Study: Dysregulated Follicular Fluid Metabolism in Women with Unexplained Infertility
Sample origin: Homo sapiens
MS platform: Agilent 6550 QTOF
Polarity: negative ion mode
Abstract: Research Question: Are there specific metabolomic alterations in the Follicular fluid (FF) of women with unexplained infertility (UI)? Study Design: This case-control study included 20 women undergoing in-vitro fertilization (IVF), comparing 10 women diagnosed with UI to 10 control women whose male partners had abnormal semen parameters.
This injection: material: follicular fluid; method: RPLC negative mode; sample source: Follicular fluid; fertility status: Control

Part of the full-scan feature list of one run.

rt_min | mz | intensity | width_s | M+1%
0.19 | 252.9418 | 5.4e2 | 21 | -
0.19 | 179.8391 | 4.4e2 | 15 | -
0.19 | 258.8188 | 3.5e2 | 8 | -
0.23 | 254.9373 | 4.5e2 | 24 | -
0.23 | 184.9488 | 3.4e2 | 13 | -
0.23 | 228.9863 | 3.4e2 | 9 | -
0.24 | 264.7770 | 4.5e2 | 10 | -
0.24 | 254.9848 | 4.0e2 | 10 | -
0.24 | 332.9120 | 3.7e2 | 9 | -
0.26 | 246.9977 | 4.0e2 | 9 | -
0.28 | 208.9021 | 8.3e2 | 9 | -
0.28 | 130.9896 | 3.6e2 | 8 | -
0.31 | 202.8022 | 3.5e2 | 25 | -
0.33 | 118.0276 | 4.5e2 | 17 | -
0.38 | 264.7794 | 4.5e2 | 12 | -
0.38 | 155.9081 | 4.0e2 | 16 | -
0.38 | 126.9016 | 2.9e2 | 13 | -
0.39 | 122.8933 | 5.2e2 | 9 | -
0.39 | 170.9427 | 4.2e2 | 14 | -
0.39 | 162.9971 | 3.8e2 | 8 | -
0.41 | 207.8341 | 6.4e2 | 47 | -
0.43 | 170.9887 | 3.7e2 | 6 | -
0.44 | 194.9227 | 5.0e2 | 8 | -
0.46 | 172.9537 | 5.2e2 | 7 | -
0.46 | 230.8983 | 3.4e2 | 7 | -
0.53 | 170.8450 | 7.0e2 | 18 | -
0.53 | 152.8817 | 6.1e2 | 12 | -
0.53 | 222.8414 | 5.1e2 | 34 | -
0.55 | 134.9153 | 6.2e2 | 8 | -
0.55 | 130.9917 | 4.6e2 | 6 | -
0.56 | 210.8969 | 9.0e2 | 29 | -
0.56 | 205.8328 | 4.4e2 | 15 | -
0.56 | 268.7993 | 2.9e2 | 11 | -
0.56 | 292.8988 | 2.6e2 | 5 | -
0.58 | 260.7841 | 4.4e2 | 17 | -
0.58 | 204.8228 | 4.1e2 | 29 | -
0.58 | 117.9258 | 2.8e2 | 5 | -
0.58 | 194.8816 | 2.8e2 | 12 | -
0.60 | 348.8809 | 5.1e2 | 11 | -
0.60 | 228.8601 | 3.6e2 | 29 | -
